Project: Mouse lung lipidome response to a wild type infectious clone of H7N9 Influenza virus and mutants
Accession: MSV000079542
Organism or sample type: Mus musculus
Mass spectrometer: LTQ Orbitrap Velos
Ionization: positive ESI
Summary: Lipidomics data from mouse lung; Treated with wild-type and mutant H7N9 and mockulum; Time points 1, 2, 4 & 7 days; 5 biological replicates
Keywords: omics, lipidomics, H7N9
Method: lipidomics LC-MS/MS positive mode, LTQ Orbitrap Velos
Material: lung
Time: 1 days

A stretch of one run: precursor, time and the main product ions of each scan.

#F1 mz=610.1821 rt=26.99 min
355.069 <1000>
285.009 <278>
221.084 <272>
299.062 <197>
149.045 <159>
281.051 <147>
239.094 <127>
400.984 <125>
415.037 <81>
418.995 <65>
266.999 <53>
344.977 <52>
167.055 <29>
425.323 <23>

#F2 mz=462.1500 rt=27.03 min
445.134 <1000>
444.357 <115>
399.359 <107>
417.248 <73>
402.293 <30>
443.459 <27>
383.110 <22>

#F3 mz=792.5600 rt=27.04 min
184.073 <1000>
607.556 <569>
509.202 <181>
465.237 <164>
95.086 <82>
651.524 <75>
185.074 <73>
605.557 <67>
248.236 <58>
770.245 <56>
136.122 <56>
148.840 <50>
743.570 <49>
234.967 <47>
136.835 <43>
271.173 <43>

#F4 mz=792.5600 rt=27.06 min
607.594 <1000>
606.719 <193>
605.629 <158>
774.520 <153>
651.583 <61>
792.571 <47>
775.506 <40>
608.403 <36>
756.521 <25>

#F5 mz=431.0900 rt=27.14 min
361.026 <1000>
343.016 <655>
98.984 <504>
149.045 <281>
360.029 <181>
431.087 <178>
208.953 <167>
359.028 <160>
341.018 <135>
311.294 <133>
342.018 <122>
151.042 <103>
210.950 <85>
167.056 <48>
150.044 <42>
326.985 <39>
225.042 <35>
320.920 <32>
312.296 <29>
227.039 <28>
169.051 <25>

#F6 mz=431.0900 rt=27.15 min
342.962 <1000>
340.974 <184>
320.873 <181>
341.982 <142>
318.880 <98>
415.014 <91>
311.259 <63>
237.017 <46>
413.262 <39>
208.856 <32>
343.735 <30>
360.947 <25>

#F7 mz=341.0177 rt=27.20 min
323.292 <1000>
281.175 <679>
325.070 <542>
299.286 <538>
267.150 <384>
322.374 <329>
295.314 <294>
283.140 <284>
296.196 <216>
326.025 <214>
97.065 <213>
324.354 <208>
285.221 <196>
95.100 <165>
209.097 <159>
305.222 <147>
253.224 <146>
193.219 <125>
187.129 <113>
123.166 <105>
183.056 <103>
137.121 <99>
139.031 <97>
165.158 <96>
228.178 <95>
214.919 <91>
239.090 <89>
113.104 <86>
212.896 <84>
159.096 <75>
211.210 <74>
304.186 <71>
229.214 <71>
282.035 <70>
81.092 <69>
155.131 <64>

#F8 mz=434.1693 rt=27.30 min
385.148 <1000>
417.017 <379>
237.093 <319>

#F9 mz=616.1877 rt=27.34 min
598.405 <1000>
599.566 <929>
607.313 <927>
597.599 <561>
392.423 <560>
553.425 <529>
342.394 <367>
571.624 <358>
557.435 <255>
558.555 <237>
498.953 <216>
570.935 <210>
477.180 <209>
538.537 <193>
493.324 <187>
517.453 <185>
600.580 <178>
420.414 <170>
518.479 <168>
426.496 <154>
542.355 <153>
541.599 <151>
556.456 <149>
495.290 <140>
529.165 <134>
552.291 <130>
470.576 <128>
439.406 <127>
580.323 <123>
575.068 <118>
453.526 <114>
581.592 <112>
168.984 <107>
388.239 <107>
543.411 <105>
425.339 <100>

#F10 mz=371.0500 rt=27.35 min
195.036 <1000>
116.968 <139>
329.007 <114>
310.997 <97>
268.950 <84>
371.055 <65>
353.044 <42>
159.015 <27>

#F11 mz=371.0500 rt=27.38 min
328.976 <1000>
355.020 <662>
259.117 <412>
353.070 <358>
195.010 <244>
128.948 <144>
241.100 <127>
310.934 <118>
294.995 <99>
147.004 <94>
326.202 <47>
325.319 <46>
354.240 <36>
330.018 <32>
203.098 <30>
312.989 <25>
308.219 <23>
111.088 <21>
283.123 <20>

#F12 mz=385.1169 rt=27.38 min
163.060 <1000>
181.071 <275>
324.326 <234>
299.062 <220>
281.051 <185>
149.045 <138>
297.046 <47>
237.079 <42>
103.075 <32>
167.055 <27>
385.118 <26>

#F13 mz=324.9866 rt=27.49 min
307.196 <1000>
279.227 <312>
265.142 <242>
306.213 <209>
289.281 <167>
308.047 <128>
267.137 <101>
283.202 <97>
281.118 <95>
280.152 <93>
284.139 <91>
293.254 <73>
187.128 <61>
265.989 <57>
237.226 <56>
137.079 <51>
123.019 <46>
253.300 <46>
165.187 <44>
185.020 <43>
226.214 <42>
151.097 <41>
223.060 <41>
247.089 <39>
149.168 <37>
177.186 <36>
268.183 <35>
126.099 <32>
207.175 <31>
211.079 <31>
221.118 <30>
269.219 <30>
235.252 <29>
197.130 <29>
115.097 <26>
249.052 <25>

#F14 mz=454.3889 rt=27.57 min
134.987 <1000>
391.196 <599>
409.350 <303>
436.273 <179>
437.368 <119>
95.080 <50>
153.006 <40>
395.385 <34>
394.445 <28>
107.101 <27>
396.264 <26>
369.069 <23>
355.028 <22>
412.213 <22>

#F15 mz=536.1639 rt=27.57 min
299.062 <1000>
281.051 <764>
149.045 <552>
415.036 <461>
344.976 <234>
359.028 <167>
221.084 <132>
167.055 <116>
341.018 <102>
223.063 <99>
326.965 <63>
239.094 <61>
147.066 <42>
225.043 <40>
355.069 <29>
503.105 <23>
395.352 <20>

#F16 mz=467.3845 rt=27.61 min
449.334 <1000>
151.056 <304>
422.338 <271>
407.415 <240>
450.410 <166>
409.123 <129>
239.123 <95>
109.123 <69>
431.383 <65>
379.375 <65>
424.401 <61>
423.291 <60>
367.320 <55>
211.096 <54>
404.361 <48>
349.217 <47>
354.210 <43>
393.437 <43>
335.122 <42>
193.104 <42>
365.206 <42>
389.203 <41>
403.458 <41>
342.678 <41>
394.255 <37>
411.130 <37>
123.101 <36>
451.263 <33>
432.392 <32>
390.286 <30>
350.361 <29>
265.094 <28>
235.221 <25>
179.069 <24>
97.019 <24>
273.197 <23>

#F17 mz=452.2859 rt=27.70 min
407.232 <1000>
434.346 <344>
435.286 <193>
389.189 <162>
392.194 <75>
452.293 <59>
258.266 <59>
417.436 <40>
394.234 <38>
444.249 <26>
408.279 <25>
393.136 <24>
420.386 <21>
305.256 <21>

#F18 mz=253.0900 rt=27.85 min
235.186 <1000>
211.000 <747>
195.025 <439>
217.236 <147>
207.221 <120>
193.115 <75>
169.106 <63>
197.205 <58>
179.199 <50>
123.106 <48>
175.223 <44>
151.070 <34>
153.170 <30>
212.113 <28>
236.108 <28>
176.806 <27>
189.185 <24>
155.178 <20>
109.046 <20>

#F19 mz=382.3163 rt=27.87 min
103.044 <1000>
175.076 <518>
337.219 <283>
364.318 <230>
365.373 <95>
319.167 <51>
346.328 <51>
322.240 <47>
325.252 <25>
340.394 <24>
305.883 <22>
298.366 <22>
119.070 <21>
347.309 <20>

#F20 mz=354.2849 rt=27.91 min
103.058 <1000>
175.096 <721>
337.239 <319>
267.015 <205>
336.318 <97>
309.225 <48>

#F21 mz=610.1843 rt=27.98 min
355.069 <1000>
285.010 <300>
221.084 <293>
299.062 <185>
149.045 <181>
281.051 <151>
311.295 <127>
400.984 <126>
239.094 <118>
415.037 <78>
418.994 <76>
344.976 <56>
266.999 <42>
167.055 <38>
225.043 <28>
425.324 <23>
184.073 <21>

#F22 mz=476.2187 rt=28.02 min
459.188 <1000>
371.022 <729>
458.502 <550>
369.143 <360>
431.250 <233>
355.055 <144>
420.304 <114>
443.083 <109>
416.288 <99>
221.059 <96>
413.266 <87>
341.104 <71>
326.989 <69>
388.240 <63>
169.054 <61>
371.937 <50>
214.881 <46>
430.200 <46>
134.974 <44>
346.199 <44>
299.004 <42>
123.100 <41>
139.048 <37>
395.321 <36>
181.000 <35>
440.246 <32>
340.160 <31>
286.297 <31>
165.158 <31>
441.247 <30>
237.134 <28>
335.169 <28>
300.995 <27>
167.019 <26>
201.103 <25>
391.079 <24>

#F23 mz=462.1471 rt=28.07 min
445.188 <1000>
444.412 <212>
399.383 <106>
417.316 <56>
443.440 <44>
446.410 <36>
332.304 <30>
416.670 <26>
381.164 <25>
402.248 <22>

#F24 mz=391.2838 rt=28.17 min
148.971 <1000>
279.088 <910>
113.061 <324>
261.004 <222>
166.975 <194>
71.095 <113>
373.366 <96>
279.825 <31>
327.955 <23>
345.274 <21>

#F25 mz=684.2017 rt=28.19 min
359.028 <1000>
341.018 <672>
149.045 <584>
225.043 <405>
285.009 <397>
221.084 <373>
355.069 <250>
239.095 <247>
281.051 <182>
299.062 <181>
400.982 <134>
167.055 <107>
324.985 <81>
223.063 <76>
418.997 <63>
267.000 <51>
147.064 <47>
207.032 <46>
342.998 <43>
429.092 <40>
116.056 <33>
494.259 <32>
241.005 <27>
536.411 <25>
331.324 <23>
438.935 <23>
97.102 <22>

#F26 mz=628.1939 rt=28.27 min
371.067 <1000>
341.279 <521>
223.020 <424>
593.135 <370>
445.074 <340>
355.044 <204>
342.331 <181>
610.599 <127>
611.338 <92>
389.035 <66>
207.002 <64>
565.464 <53>
609.582 <46>
583.247 <45>
241.105 <39>
297.083 <38>
429.121 <36>
371.963 <30>
269.225 <30>
395.455 <22>

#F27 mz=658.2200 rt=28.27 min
373.042 <1000>
371.028 <524>
447.105 <397>
372.052 <365>
595.129 <339>
357.036 <277>
222.985 <221>
355.002 <170>
445.069 <141>
224.948 <140>
356.066 <125>
446.113 <125>
223.961 <85>
206.973 <68>
594.075 <42>
299.123 <41>
208.985 <39>
208.030 <33>
297.137 <25>
431.139 <23>
391.177 <20>

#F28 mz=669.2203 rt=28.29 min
571.600 <1000>
650.767 <707>
484.493 <647>
651.603 <627>
605.483 <501>
613.274 <356>
606.475 <304>
611.580 <251>
570.429 <241>
624.376 <229>
483.466 <218>
609.409 <202>
283.278 <200>
545.580 <199>
652.614 <185>
595.609 <184>
325.132 <173>
608.762 <173>
623.323 <165>
593.614 <163>
194.950 <162>
487.337 <160>
587.463 <141>
549.584 <137>
565.395 <135>
409.350 <133>
447.184 <126>
633.445 <126>
396.240 <123>
342.321 <119>
482.190 <116>
505.609 <104>
328.199 <101>
475.251 <100>
660.002 <98>
632.369 <96>

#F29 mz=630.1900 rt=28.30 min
373.051 <1000>
595.200 <607>
371.149 <587>
223.004 <459>
447.188 <444>
372.143 <382>
613.101 <321>
612.033 <245>
225.083 <180>
223.984 <161>
357.056 <135>
446.152 <106>
594.513 <96>
445.087 <87>
341.400 <84>
567.444 <81>
207.010 <77>
356.185 <69>
345.278 <57>
297.039 <52>
391.071 <51>
242.043 <51>
355.099 <51>
240.985 <49>
392.411 <48>
373.776 <46>
585.333 <42>
209.048 <42>
593.677 <38>
343.223 <38>
177.149 <32>
243.064 <28>
531.527 <28>
389.222 <27>
365.173 <27>
532.897 <26>

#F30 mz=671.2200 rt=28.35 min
573.445 <1000>
653.175 <648>
506.163 <435>
654.104 <304>
551.564 <296>
349.188 <280>
343.171 <212>
427.516 <206>
434.343 <194>
581.417 <181>
615.455 <175>
553.496 <164>
309.306 <147>
436.203 <145>
469.295 <142>
575.417 <141>
625.279 <134>
196.089 <131>
613.748 <130>
612.891 <127>
526.665 <127>
371.147 <126>
530.464 <120>
181.072 <119>
449.036 <118>
593.315 <112>
627.298 <110>
537.424 <110>
207.961 <110>
592.263 <109>
611.158 <108>
650.537 <105>
578.363 <104>
557.269 <103>
607.486 <103>
595.438 <102>
